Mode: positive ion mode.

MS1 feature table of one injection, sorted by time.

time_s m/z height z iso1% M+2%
916 167.980 1.5e1 - - -
916 685.630 1.2e1 - - -
916 638.627 3.4e1 - - -
916 692.676 3.4e1 - - -
916 114.010 2.5e1 - - -
916 657.599 1.9e1 - - -
916 443.316 1.4e1 - - -
917 582.572 3.8e1 - - -
917 492.444 3.5e1 - - -
917 472.467 1.6e1 - - -
917 526.525 5.9e1 - - -
917 471.313 5.1e1 - - -
917 480.446 3.9e1 - - -
917 525.502 3.0e1 - - -
917 497.475 2.8e1 - - -
917 607.579 2.7e1 - - -
917 143.066 2.7e1 - - -
917 631.574 2.1e1 - - -
917 680.667 2.0e1 - - -
917 476.417 1.5e1 - - -
918 534.494 6.5e1 - - -
918 594.580 6.5e1 - - -
918 596.599 4.1e1 - - -
918 245.876 2.8e1 - - -
918 649.617 2.8e1 - - -
918 529.235 1.6e1 - - -
918 124.958 1.2e1 - - -
918 512.508 5.2e1 - - -
918 596.591 5.0e1 - - -
918 650.631 4.4e1 - - -
918 482.461 4.1e1 - - -
918 523.486 3.7e1 - - -
918 484.465 3.5e1 - - -
918 637.629 3.1e1 - - -
918 100.956 2.5e1 - - -
918 226.947 2.0e1 - - -
918 454.418 1.7e1 - - -
918 697.619 1.1e1 - - -
919 580.555 6.5e1 - - -
919 563.521 3.2e1 - - -
919 621.591 3.0e1 - - -
919 643.582 2.7e1 - - -
919 542.540 2.5e1 - - -
919 533.468 2.3e1 - - -
919 500.506 2.2e1 - - -
919 718.687 2.0e1 - - -
919 284.900 1.8e1 - - -
919 742.694 1.7e1 - - -
919 696.643 1.4e1 - - -
919 422.350 1.4e1 - - -
919 644.599 3.8e1 - - -
919 456.455 1.8e1 - - -
919 444.443 1.3e1 - - -
919 136.015 1.2e1 - - -
919 719.700 1.1e1 - - -
919 571.477 1.0e1 - - -
920 664.648 4.6e1 - - -
920 559.119 4.1e1 - - -
920 614.537 3.6e1 - - -
920 573.502 2.3e1 - - -
920 338.334 1.2e1 - - -
920 508.476 6.0e1 - - -
920 532.476 4.2e1 - - -
920 535.487 3.9e1 - - -
920 684.638 3.2e1 - - -
920 609.596 2.9e1 - - -
920 617.568 2.8e1 - - -
920 468.446 2.7e1 - - -
920 499.489 2.0e1 - - -
920 306.883 1.9e1 - - -
920 615.567 1.9e1 - - -
920 481.449 1.7e1 - - -
921 186.976 5.2e1 - - -
921 484.472 3.7e1 1 41 -
921 671.603 1.3e1 - - -
921 594.567 6.3e1 - - -
921 540.527 6.1e1 1 45 -
921 494.456 5.4e1 - - -
921 582.583 5.4e1 - - -
921 165.988 3.4e1 - - -
921 690.670 2.7e1 - - -
921 570.476 2.4e1 - - -
922 591.555 4.5e1 - - -
922 427.293 4.2e1 - - -
922 662.630 4.1e1 - - -
922 579.548 3.9e1 - - -
922 480.447 3.6e1 - - -
922 413.262 2.4e1 - - -
922 103.953 2.1e1 - - -
922 624.628 4.3e1 - - -
922 649.634 2.9e1 - - -
922 478.423 2.0e1 - - -
922 713.645 1.4e1 - - -
923 551.518 5.2e1 - - -
923 482.452 4.6e1 - - -
923 651.623 2.7e1 - - -
923 494.790 2.3e1 - - -
923 542.549 2.0e1 - - -
923 610.602 6.0e1 - - -
923 568.564 5.2e1 - - -
923 616.559 4.9e1 - - -
923 521.468 2.9e1 - - -
923 452.412 1.6e1 - - -
923 341.253 1.3e1 - - -
923 449.361 1.0e1 - - -
924 555.557 3.1e1 - - -
924 686.633 2.7e1 - - -
924 527.512 2.5e1 - - -
924 502.425 1.5e1 - - -
924 101.961 1.5e1 - - -
924 137.959 1.3e1 - - -
924 603.385 1.2e1 - - -
924 471.457 1.1e1 - - -
924 124.961 1.0e1 - - -
924 162.904 1.0e1 - - -
924 567.554 4.9e1 - - -
924 614.542 4.8e1 - - -
924 688.646 3.7e1 - - -
924 504.425 2.1e1 - - -
924 338.328 1.4e1 - - -
925 574.517 6.4e1 - - -
925 537.504 4.6e1 - - -
925 642.584 3.6e1 - - -
925 593.556 3.6e1 - - -
925 146.976 3.2e1 - - -
925 648.627 5.8e1 - - -
925 595.588 3.8e1 - - -
925 561.506 3.6e1 - - -
925 698.637 2.7e1 - - -
926 565.535 4.4e1 - - -
926 579.558 4.1e1 - - -
926 656.587 3.2e1 - - -
926 492.441 3.1e1 - - -
926 692.672 3.1e1 - - -
926 670.604 2.6e1 - - -
926 659.598 2.2e1 - - -
926 710.643 1.7e1 - - -
926 313.893 1.2e1 - - -
926 540.398 1.0e1 - - -
926 520.469 5.8e1 - - -
926 383.263 4.2e1 - - -
926 589.533 2.9e1 - - -
926 497.465 2.6e1 - - -
926 110.015 2.2e1 - - -
927 144.976 5.7e1 - - -
927 145.952 4.6e1 - - -
927 642.578 4.4e1 - - -
927 549.508 3.9e1 - - -
927 468.447 3.3e1 - - -
927 631.563 2.6e1 - - -
927 369.282 2.5e1 - - -
927 696.603 1.8e1 - - -
927 157.079 5.8e1 - - -
927 604.554 5.6e1 - - -
927 591.544 4.4e1 - - -
927 600.528 4.3e1 - - -
927 484.476 4.0e1 - - -
927 688.657 3.1e1 - - -
927 413.281 3.1e1 - - -
927 453.772 2.7e1 - - -
927 505.446 1.9e1 - - -
927 494.791 1.9e1 - - -
927 101.966 1.6e1 - - -
927 559.360 1.2e1 - - -
928 603.549 4.2e1 - - -
928 628.566 3.6e1 - - -
928 637.628 3.2e1 - - -
928 521.476 2.5e1 - - -
928 687.638 2.1e1 - - -
928 464.407 1.5e1 - - -
928 607.574 3.7e1 - - -
928 100.952 2.1e1 - - -
929 595.582 5.1e1 - - -
929 494.457 4.4e1 - - -
929 523.485 3.3e1 - - -
929 615.556 2.1e1 - - -
930 632.590 6.4e1 - - -
930 582.574 6.0e1 1 56 -
930 551.522 5.7e1 - - -
930 525.506 4.2e1 - - -
930 223.985 4.1e1 - - -
930 115.961 3.8e1 - - -
930 658.602 3.5e1 - - -
930 678.659 3.4e1 - - -
930 617.567 3.3e1 - - -
930 651.633 3.3e1 - - -
930 136.016 1.4e1 - - -
930 624.610 5.6e1 - - -
930 539.516 4.7e1 - - -
930 468.433 3.0e1 - - -
930 692.685 2.6e1 - - -
930 691.664 2.5e1 - - -
930 528.544 2.2e1 - - -
930 710.646 2.0e1 - - -
930 699.664 1.5e1 - - -
930 438.384 1.1e1 - - -
931 142.986 2.8e1 - - -
931 495.449 1.9e1 - - -
931 113.511 9.5e0 - - -
931 546.491 5.7e1 - - -
931 565.530 5.4e1 - - -
931 662.638 4.8e1 - - -
931 644.598 4.6e1 - - -
931 558.489 3.6e1 - - -
931 504.437 2.9e1 - - -
931 507.454 2.6e1 - - -
932 484.472 3.4e1 1 47 -
932 672.627 3.3e1 - - -
932 700.654 3.0e1 - - -
932 513.502 2.8e1 - - -
932 718.694 2.4e1 - - -
932 626.540 2.4e1 - - -
932 627.551 1.6e1 - - -
932 542.543 4.0e1 - - -
932 670.610 3.1e1 - - -
932 704.687 2.8e1 - - -
932 427.278 2.7e1 - - -
932 598.507 2.5e1 - - -
932 629.565 2.5e1 - - -
932 705.652 2.0e1 - - -
932 641.549 1.7e1 - - -
932 682.581 1.7e1 - - -
932 117.962 1.5e1 - - -
932 449.356 1.2e1 - - -
933 593.569 4.7e1 - - -
933 597.604 3.1e1 - - -
933 470.459 3.0e1 - - -
933 100.959 1.6e1 - - -
933 129.986 9.1e0 - - -
933 638.637 6.5e1 1 43 -
933 480.441 3.3e1 - - -
933 547.479 2.8e1 - - -
933 720.704 2.6e1 - - -
933 507.257 1.3e1 - - -
934 482.455 5.1e1 - - -
934 658.611 4.0e1 - - -
934 101.506 2.1e1 - - -
934 549.503 4.6e1 - - -
934 511.489 3.9e1 - - -
934 143.064 2.7e1 - - -
935 660.619 6.0e1 - - -
935 589.538 3.8e1 - - -
935 523.492 3.7e1 - - -
935 706.688 3.4e1 - - -
935 628.553 3.4e1 - - -
935 142.983 3.3e1 - - -
935 704.695 2.5e1 - - -
935 571.574 1.8e1 - - -
935 517.436 1.3e1 - - -
935 577.544 4.6e1 - - -
935 654.587 3.2e1 - - -
935 101.005 2.8e1 - - -
935 495.447 1.7e1 - - -
935 727.670 1.1e1 - - -
935 313.227 8.5e0 - - -
936 595.568 4.6e1 - - -
936 528.522 3.5e1 - - -
936 663.631 3.0e1 - - -
936 684.624 2.4e1 - - -
936 165.989 2.1e1 - - -
936 519.456 1.9e1 - - -
936 715.169 1.0e1 - - -
936 662.637 5.8e1 - - -
936 642.580 4.9e1 1 45 -
936 537.504 4.5e1 - - -
936 482.461 3.7e1 - - -
936 186.971 3.4e1 - - -
936 544.476 3.2e1 - - -
937 496.470 6.0e1 - - -
937 558.486 4.6e1 - - -
937 637.633 3.6e1 - - -
937 530.458 2.3e1 - - -
937 471.320 1.6e1 - - -
937 484.469 3.8e1 - - -
937 146.976 3.7e1 - - -
937 226.949 3.6e1 - - -
937 532.472 3.4e1 - - -
938 601.527 2.9e1 - - -
938 468.448 2.5e1 - - -
938 703.676 2.2e1 - - -
938 545.458 2.1e1 - - -
938 655.589 2.0e1 - - -
938 515.340 1.1e1 - - -
938 581.564 5.3e1 - - -
938 506.456 4.3e1 - - -
938 555.546 4.1e1 - - -
938 629.572 3.3e1 - - -
938 492.436 2.9e1 - - -
938 103.956 2.2e1 - - -
938 485.478 1.6e1 - - -
938 731.714 1.1e1 - - -
938 442.436 1.0e1 - - -
939 508.465 6.3e1 - - -
939 630.575 5.4e1 - - -
939 690.663 4.7e1 - - -
939 649.620 4.1e1 - - -
939 686.635 3.8e1 - - -
939 597.588 3.5e1 - - -
939 468.438 3.3e1 - - -
939 427.289 2.4e1 - - -
939 579.551 5.9e1 - - -
939 644.588 5.1e1 - - -
939 600.533 4.7e1 - - -
939 714.673 2.6e1 - - -
939 684.614 2.3e1 - - -
939 497.470 2.2e1 - - -
939 114.011 2.0e1 - - -
939 689.659 1.8e1 - - -
939 707.707 1.7e1 - - -
939 421.323 1.4e1 - - -
940 140.989 6.1e1 - - -
940 593.563 5.0e1 - - -
940 652.651 4.3e1 - - -
940 115.964 3.4e1 - - -
940 511.483 3.2e1 - - -
940 243.881 2.9e1 - - -
940 513.517 2.8e1 - - -
940 383.272 2.5e1 - - -
940 559.484 2.1e1 - - -
940 507.459 2.1e1 - - -
940 138.968 1.8e1 - - -
940 100.958 1.8e1 - - -
940 789.657 1.7e1 - - -
940 839.510 1.6e1 - - -
940 583.580 3.8e1 - - -
940 101.505 1.9e1 - - -
941 664.648 6.4e1 - - -
941 496.478 5.3e1 - - -
941 226.943 3.9e1 - - -
941 619.579 3.7e1 - - -
941 640.569 3.5e1 - - -
941 516.443 2.1e1 - - -
941 165.991 2.0e1 - - -
941 456.451 1.8e1 - - -
941 117.953 1.0e1 - - -
941 565.527 5.5e1 - - -
941 644.598 5.0e1 - - -
941 666.669 4.1e1 - - -
941 518.456 3.5e1 - - -
941 718.689 3.5e1 - - -
941 100.006 3.3e1 - - -
941 523.497 3.0e1 - - -
941 492.445 2.8e1 - - -
941 679.680 2.3e1 - - -
941 456.437 1.6e1 - - -
942 596.594 6.2e1 - - -
942 678.663 5.8e1 - - -
942 579.540 5.0e1 - - -
942 642.579 4.3e1 - - -
942 716.694 2.9e1 - - -
942 582.569 6.6e1 - - -
942 563.525 6.3e1 - - -
942 603.551 3.9e1 - - -
942 659.602 3.4e1 - - -
942 684.633 3.1e1 - - -
942 702.668 3.0e1 - - -
942 115.961 2.3e1 - - -
942 710.635 1.9e1 - - -
942 667.686 1.4e1 - - -
942 430.424 1.2e1 - - -
943 647.617 3.5e1 - - -
943 143.066 2.6e1 - - -
943 101.003 1.9e1 - - -
943 520.471 6.4e1 - - -
943 498.484 5.6e1 - - -
943 494.455 5.3e1 1 44 -
943 577.534 5.2e1 - - -
943 561.500 3.8e1 - - -
943 556.551 3.4e1 - - -
943 571.466 1.7e1 - - -
944 610.610 6.0e1 - - -
944 614.552 5.1e1 1 54 -
944 587.517 2.7e1 - - -
944 495.466 2.1e1 - - -
944 399.303 1.5e1 - - -
944 102.083 1.3e1 - - -
944 635.604 4.2e1 - - -
944 611.608 4.0e1 - - -
944 541.524 3.6e1 - - -
944 700.638 3.1e1 - - -
944 142.984 2.3e1 - - -
944 481.433 1.7e1 - - -
945 589.520 5.0e1 - - -
945 586.524 4.8e1 - - -
945 672.620 4.4e1 - - -
945 637.623 4.0e1 - - -
945 506.459 3.8e1 - - -
945 527.525 3.0e1 - - -
945 158.960 3.0e1 - - -
945 721.683 2.2e1 - - -
945 129.983 1.8e1 - - -
945 740.692 1.4e1 - - -
945 136.018 1.2e1 - - -
945 630.584 6.1e1 - - -
945 555.557 4.0e1 - - -
945 704.671 3.8e1 - - -
945 141.983 3.7e1 - - -
945 509.476 3.5e1 - - -
945 714.655 3.3e1 - - -
945 673.636 2.7e1 - - -
